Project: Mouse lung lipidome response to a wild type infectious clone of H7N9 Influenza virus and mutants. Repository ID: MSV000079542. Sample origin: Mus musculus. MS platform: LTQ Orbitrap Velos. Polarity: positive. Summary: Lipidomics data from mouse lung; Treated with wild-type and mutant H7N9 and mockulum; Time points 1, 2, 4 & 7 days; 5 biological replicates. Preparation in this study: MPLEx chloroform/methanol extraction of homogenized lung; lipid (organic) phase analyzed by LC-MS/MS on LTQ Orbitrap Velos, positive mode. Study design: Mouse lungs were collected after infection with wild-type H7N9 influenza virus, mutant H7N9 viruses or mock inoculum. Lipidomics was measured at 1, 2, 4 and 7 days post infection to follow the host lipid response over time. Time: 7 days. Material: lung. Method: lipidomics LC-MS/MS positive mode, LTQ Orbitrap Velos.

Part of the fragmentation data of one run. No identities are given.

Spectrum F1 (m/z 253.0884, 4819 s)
95.085 [3%]
100.112 [7%]
108.927 [70%]
109.101 [4%]
116.968 [10%]
119.085 [2%]
121.101 [3%]
123.080 [4%]
123.117 [3%]
125.096 [2%]
126.937 [15%]
132.963 [23%]
137.096 [3%]
149.133 [3%]
150.973 [6%]
168.984 [100%]
177.127 [2%]
179.068 [3%]
193.158 [2%]
195.036 [9%]
195.100 [3%]
211.031 [20%]
211.152 [4%]
217.159 [4%]
235.145 [2%]
235.167 [5%]

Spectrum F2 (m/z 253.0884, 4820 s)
111.057 [2%]
123.082 [4%]
125.156 [3%]
137.036 [3%]
138.920 [2%]
151.031 [3%]
165.208 [2%]
168.943 [7%]
175.071 [2%]
179.108 [5%]
181.064 [3%]
193.004 [14%]
194.991 [23%]
197.109 [3%]
207.178 [7%]
210.998 [100%]
217.151 [12%]
235.103 [57%]
236.087 [3%]

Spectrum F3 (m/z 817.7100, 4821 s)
183.969 [100%]
184.980 [16%]
185.998 [5%]
632.711 [3%]
671.406 [2%]
677.613 [3%]
753.858 [2%]
757.646 [10%]
758.880 [3%]
759.668 [4%]
774.671 [2%]
775.741 [3%]
797.674 [2%]
799.112 [7%]
799.747 [37%]
800.687 [10%]

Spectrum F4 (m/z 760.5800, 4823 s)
183.970 [100%]
184.785 [4%]
280.971 [11%]
281.998 [6%]
283.069 [8%]
342.989 [3%]
355.070 [2%]
429.120 [6%]
430.169 [3%]
431.134 [5%]
503.133 [6%]
504.088 [5%]
505.153 [16%]
506.221 [3%]
606.658 [3%]
619.656 [4%]
700.806 [4%]
702.620 [4%]
742.570 [20%]
743.585 [9%]

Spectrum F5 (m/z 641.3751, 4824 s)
194.944 [39%]
271.100 [8%]
283.205 [18%]
284.202 [9%]
311.242 [16%]
312.243 [17%]
393.306 [19%]
395.231 [11%]
397.361 [12%]
443.170 [10%]
469.273 [12%]
487.276 [9%]
511.327 [14%]
549.330 [10%]
556.416 [9%]
565.517 [12%]
567.469 [9%]
581.295 [47%]
582.769 [10%]
583.516 [35%]
595.523 [15%]
599.214 [20%]
605.364 [11%]
613.288 [12%]
622.806 [48%]
623.503 [100%]
624.420 [38%]
625.055 [10%]

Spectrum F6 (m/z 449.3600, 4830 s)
86.117 [11%]
99.079 [23%]
100.090 [14%]
141.049 [84%]
142.079 [61%]
143.071 [15%]
149.018 [8%]
169.168 [4%]
181.098 [4%]
237.207 [4%]
289.210 [52%]
290.148 [100%]
291.137 [97%]
307.244 [11%]
308.175 [24%]
309.244 [44%]
350.239 [4%]
361.417 [7%]
375.378 [4%]
389.345 [22%]
390.664 [4%]
391.380 [7%]
392.374 [4%]
403.315 [7%]
413.429 [13%]
431.365 [83%]
432.431 [11%]
433.202 [7%]

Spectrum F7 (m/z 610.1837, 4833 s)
100.112 [5%]
149.045 [16%]
167.055 [4%]
221.084 [26%]
225.043 [2%]
239.095 [14%]
267.000 [6%]
281.051 [14%]
283.263 [8%]
285.010 [28%]
299.062 [19%]
344.977 [5%]
355.070 [100%]
400.985 [12%]
415.036 [9%]
418.996 [6%]

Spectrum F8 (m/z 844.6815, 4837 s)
184.034 [100%]
184.921 [5%]
393.163 [3%]
659.792 [6%]
703.616 [2%]
784.769 [5%]
785.638 [2%]
808.797 [4%]
826.828 [34%]
827.856 [7%]

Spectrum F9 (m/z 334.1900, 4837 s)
95.001 [29%]
97.065 [71%]
99.044 [52%]
105.021 [42%]
123.081 [71%]
131.070 [46%]
153.092 [41%]
164.107 [48%]
164.141 [34%]
171.103 [32%]
185.081 [34%]
257.709 [32%]
274.179 [65%]
316.191 [100%]
316.227 [74%]
317.336 [31%]

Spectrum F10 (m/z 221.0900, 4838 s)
90.952 [2%]
102.952 [4%]
104.968 [9%]
116.968 [5%]
118.984 [76%]
132.999 [4%]
136.994 [2%]
160.927 [3%]
161.031 [51%]
179.041 [16%]
221.088 [100%]

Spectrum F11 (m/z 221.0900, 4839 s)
95.123 [4%]
99.063 [5%]
107.111 [3%]
109.052 [5%]
113.036 [2%]
119.079 [9%]
121.051 [5%]
123.102 [10%]
137.133 [3%]
149.081 [13%]
151.172 [12%]
161.041 [46%]
162.073 [6%]
163.118 [22%]
165.160 [8%]
175.147 [15%]
177.129 [5%]
179.105 [11%]
180.012 [7%]
193.192 [6%]
203.165 [100%]
204.189 [21%]

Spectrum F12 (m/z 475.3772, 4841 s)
85.068 [5%]
123.096 [4%]
141.126 [13%]
148.997 [7%]
155.132 [7%]
169.176 [6%]
179.181 [5%]
237.190 [6%]
238.084 [6%]
239.151 [9%]
255.223 [6%]
289.192 [27%]
303.255 [18%]
307.238 [9%]
317.205 [17%]
321.206 [9%]
335.248 [7%]
345.211 [8%]
363.231 [9%]
387.371 [7%]
401.335 [5%]
415.356 [11%]
417.390 [12%]
419.264 [100%]
433.058 [4%]
439.366 [4%]
457.420 [60%]
458.275 [19%]

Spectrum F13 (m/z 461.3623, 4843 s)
91.027 [2%]
95.086 [2%]
96.053 [3%]
100.112 [10%]
101.116 [4%]
123.080 [3%]
137.058 [4%]
149.023 [100%]
199.007 [2%]
203.928 [2%]
255.120 [8%]
269.136 [4%]
288.038 [2%]
315.882 [2%]
330.659 [2%]
331.115 [3%]
387.172 [7%]
389.245 [3%]
397.930 [2%]
426.229 [2%]
461.358 [13%]

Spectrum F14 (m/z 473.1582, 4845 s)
100.112 [4%]
103.075 [11%]
116.968 [19%]
123.042 [3%]
134.978 [2%]
167.154 [2%]
195.036 [100%]
195.099 [2%]
237.083 [34%]
255.120 [4%]
267.120 [5%]
281.135 [3%]
296.940 [3%]
341.155 [3%]
361.156 [9%]
399.202 [2%]
417.218 [15%]

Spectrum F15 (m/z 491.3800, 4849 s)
155.076 [3%]
192.995 [4%]
329.172 [3%]
333.279 [4%]
361.372 [3%]
391.396 [5%]
392.258 [11%]
403.293 [8%]
405.482 [4%]
417.343 [7%]
427.229 [2%]
429.410 [4%]
431.339 [19%]
432.265 [6%]
433.344 [12%]
434.512 [6%]
435.211 [15%]
436.292 [4%]
445.456 [5%]
447.375 [4%]
449.291 [8%]
450.066 [3%]
455.330 [13%]
456.376 [3%]
473.352 [100%]
474.415 [15%]
482.168 [3%]
482.944 [6%]

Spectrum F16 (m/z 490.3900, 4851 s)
139.111 [5%]
342.387 [6%]
373.290 [7%]
374.270 [5%]
391.253 [87%]
401.935 [11%]
403.188 [6%]
412.963 [5%]
418.435 [6%]
427.360 [6%]
429.712 [13%]
430.460 [21%]
431.348 [5%]
432.368 [13%]
433.415 [11%]
434.365 [6%]
435.270 [7%]
444.307 [6%]
445.354 [22%]
446.453 [9%]
450.099 [10%]
452.891 [6%]
454.312 [17%]
455.268 [16%]
462.370 [5%]
472.334 [100%]
473.299 [75%]
482.459 [7%]

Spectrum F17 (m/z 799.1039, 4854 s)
184.026 [28%]
309.262 [7%]
429.147 [13%]
524.718 [6%]
525.367 [15%]
543.489 [6%]
547.339 [11%]
551.494 [6%]
553.080 [13%]
605.170 [14%]
617.008 [7%]
657.725 [18%]
682.882 [6%]
699.722 [11%]
711.316 [11%]
724.936 [8%]
725.544 [8%]
738.680 [19%]
739.631 [100%]
740.566 [44%]
741.377 [13%]
755.446 [20%]
756.630 [8%]
762.923 [7%]
763.792 [8%]
780.735 [39%]
781.777 [85%]
782.894 [12%]

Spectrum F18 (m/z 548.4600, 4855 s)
99.045 [4%]
100.112 [100%]
101.116 [14%]
113.117 [3%]
123.042 [3%]
259.732 [3%]
305.137 [6%]
306.141 [4%]
341.304 [5%]

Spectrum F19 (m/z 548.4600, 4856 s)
305.187 [11%]
306.218 [12%]
341.350 [7%]
403.299 [5%]
417.352 [11%]
418.351 [13%]
421.436 [5%]
448.449 [17%]
449.408 [60%]
451.356 [6%]
461.370 [9%]
472.574 [7%]
474.514 [9%]
475.514 [17%]
487.703 [8%]
488.568 [13%]
489.541 [8%]
490.467 [17%]
491.293 [10%]
493.340 [13%]
505.308 [6%]
506.390 [6%]
512.475 [16%]
513.380 [12%]
514.394 [6%]
529.504 [14%]
530.458 [100%]
531.478 [51%]

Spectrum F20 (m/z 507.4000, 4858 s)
151.105 [4%]
193.153 [3%]
225.049 [5%]
237.192 [3%]
303.198 [3%]
305.356 [4%]
325.165 [3%]
349.282 [3%]
389.366 [5%]
393.333 [3%]
408.245 [5%]
419.340 [5%]
429.382 [3%]
431.296 [5%]
433.361 [8%]
445.369 [3%]
446.358 [6%]
447.338 [20%]
448.380 [13%]
449.391 [19%]
450.042 [23%]
461.282 [16%]
462.336 [85%]
465.353 [4%]
471.394 [15%]
489.346 [100%]
490.319 [22%]
498.792 [3%]

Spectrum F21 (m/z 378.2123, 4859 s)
97.095 [13%]
99.058 [19%]
101.066 [7%]
113.109 [12%]
115.067 [12%]
123.165 [17%]
140.937 [8%]
191.204 [5%]
214.104 [6%]
222.181 [5%]
248.161 [15%]
276.092 [7%]
289.325 [8%]
293.327 [6%]
308.361 [7%]
315.199 [8%]
318.243 [21%]
319.259 [9%]
320.206 [20%]
321.226 [8%]
332.400 [6%]
334.240 [11%]
336.329 [7%]
343.206 [14%]
359.338 [17%]
360.283 [100%]
361.203 [60%]
362.080 [6%]

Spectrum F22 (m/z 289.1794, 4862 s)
106.141 [40%]
107.067 [24%]
109.036 [4%]
123.112 [6%]
147.134 [5%]
161.139 [4%]
163.168 [4%]
163.906 [4%]
171.133 [7%]
179.090 [7%]
189.115 [5%]
191.218 [7%]
201.202 [5%]
203.245 [4%]
205.107 [10%]
211.198 [4%]
219.280 [5%]
228.204 [24%]
229.087 [69%]
230.046 [15%]
231.252 [12%]
233.160 [13%]
243.156 [14%]
245.180 [5%]
247.224 [10%]
248.195 [4%]
271.177 [100%]
272.096 [25%]

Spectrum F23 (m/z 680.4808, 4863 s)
209.099 [2%]
336.229 [2%]
392.324 [3%]
409.196 [3%]
457.154 [2%]
486.379 [2%]
487.142 [4%]
519.273 [3%]
526.503 [2%]
563.444 [3%]
566.393 [3%]
568.378 [6%]
592.385 [4%]
604.530 [6%]
605.529 [3%]
606.563 [7%]
620.430 [8%]
621.443 [6%]
622.524 [8%]
623.353 [7%]
624.454 [24%]
627.109 [8%]
635.323 [6%]
636.268 [3%]
644.919 [5%]
645.664 [6%]
662.521 [100%]
663.558 [24%]

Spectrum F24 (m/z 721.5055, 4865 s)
100.112 [4%]
125.000 [2%]
178.971 [2%]
181.083 [2%]
184.073 [100%]
185.077 [18%]
212.157 [2%]
282.851 [2%]
516.234 [2%]
579.092 [2%]

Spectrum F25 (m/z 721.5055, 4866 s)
184.022 [71%]
184.960 [9%]
385.330 [9%]
423.094 [8%]
469.477 [9%]
483.439 [8%]
485.407 [13%]
515.390 [12%]
527.282 [10%]
533.386 [9%]
537.493 [8%]
559.556 [12%]
580.705 [9%]
589.583 [14%]
591.393 [17%]
597.505 [9%]
623.661 [10%]
627.414 [9%]
633.443 [9%]
645.059 [8%]
647.391 [8%]
661.493 [66%]
663.519 [24%]
665.527 [10%]
678.810 [9%]
685.653 [9%]
703.419 [100%]
704.527 [33%]

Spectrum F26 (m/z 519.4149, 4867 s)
123.036 [5%]
181.163 [5%]
195.119 [5%]
255.130 [5%]
281.203 [5%]
295.203 [4%]
313.269 [7%]
327.280 [4%]
371.312 [4%]
387.281 [5%]
403.365 [7%]
420.463 [5%]
431.401 [11%]
443.354 [6%]
445.311 [9%]
447.330 [6%]
459.391 [24%]
460.490 [5%]
461.436 [18%]
462.482 [5%]
473.493 [4%]
474.389 [4%]
475.429 [4%]
483.522 [10%]
501.350 [100%]
502.419 [23%]
503.240 [8%]
510.748 [7%]

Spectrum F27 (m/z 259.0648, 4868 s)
112.999 [3%]
119.132 [4%]
121.148 [3%]
123.131 [10%]
139.118 [4%]
149.083 [5%]
151.117 [3%]
152.127 [4%]
156.148 [7%]
157.075 [21%]
175.081 [3%]
178.150 [3%]
181.232 [3%]
185.064 [8%]
189.186 [18%]
199.175 [25%]
200.018 [4%]
201.163 [7%]
202.044 [4%]
203.052 [4%]
203.907 [7%]
213.160 [10%]
217.122 [26%]
225.066 [7%]
229.109 [10%]
231.155 [11%]
241.136 [100%]
242.079 [40%]

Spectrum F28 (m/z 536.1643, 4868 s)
100.112 [6%]
147.066 [7%]
149.045 [70%]
167.055 [14%]
221.084 [13%]
223.063 [9%]
225.043 [9%]
239.095 [6%]
281.051 [79%]
283.029 [2%]
299.062 [100%]
326.966 [10%]
341.017 [9%]
344.976 [36%]
359.028 [13%]
415.037 [17%]
417.857 [5%]

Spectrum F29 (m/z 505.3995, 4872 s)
123.031 [7%]
209.024 [8%]
247.142 [5%]
344.393 [7%]
357.135 [6%]
375.273 [7%]
393.261 [7%]
404.372 [8%]
413.343 [5%]
420.476 [7%]
431.854 [6%]
444.047 [6%]
445.337 [40%]
446.270 [17%]
447.173 [45%]
448.431 [9%]
450.268 [7%]
460.367 [8%]
469.516 [5%]
470.449 [7%]
471.240 [5%]
485.672 [8%]
486.789 [9%]
487.450 [100%]
488.405 [21%]
489.112 [6%]
490.826 [7%]
497.152 [9%]

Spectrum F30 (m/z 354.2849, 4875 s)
103.071 [100%]
175.073 [68%]
336.382 [7%]
337.246 [31%]
